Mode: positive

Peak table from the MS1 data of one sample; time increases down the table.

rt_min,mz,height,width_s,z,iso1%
3.44,608.267,3.6e3,2,3,106
3.44,884.930,3.5e3,2,2,87
3.44,915.942,3.3e3,3,-,-
3.44,805.189,3.3e3,2,-,-
3.44,789.448,3.1e3,2,-,-
3.44,695.302,1.5e4,2,3,101
3.44,540.954,1.0e4,2,-,-
3.44,720.598,9.6e3,2,3,117
3.44,540.705,8.8e3,2,2,76
3.44,447.218,8.1e3,3,-,-
3.44,702.625,8.0e3,2,3,128
3.44,715.276,5.2e3,1,3,121
3.44,733.255,4.1e3,3,-,-
3.44,536.965,3.8e3,2,2,46
3.44,733.579,3.6e3,2,-,-
3.44,637.867,3.4e3,2,2,101
3.44,537.208,3.4e3,2,-,-
3.44,814.060,3.1e3,3,3,83
3.45,702.958,8.1e3,3,3,102
3.45,788.429,4.1e3,2,-,-
3.46,413.694,5.3e3,2,-,-
3.46,615.703,3.3e3,3,-,-
3.46,696.812,4.0e3,2,2,52
3.47,573.274,4.4e3,2,2,58
3.48,719.700,7.9e3,2,3,113
3.48,588.831,4.2e3,2,2,76
3.48,304.248,1.0e4,2,1,20
3.48,719.709,7.2e3,3,3,124
3.48,229.139,5.3e3,5,-,-
3.48,257.979,4.7e3,2,-,-
3.48,300.216,3.1e3,2,-,-
3.49,737.390,3.6e3,4,2,88
3.50,255.945,1.6e4,76,-,-
3.50,331.207,9.1e3,4,1,15
3.51,272.933,8.8e3,32,-,-
3.51,218.974,4.0e3,22,-,-
3.51,98.983,3.8e3,2,-,-
3.51,705.584,3.4e3,3,-,-
3.52,318.877,1.3e4,1,-,-
3.52,231.907,9.0e3,11,-,-
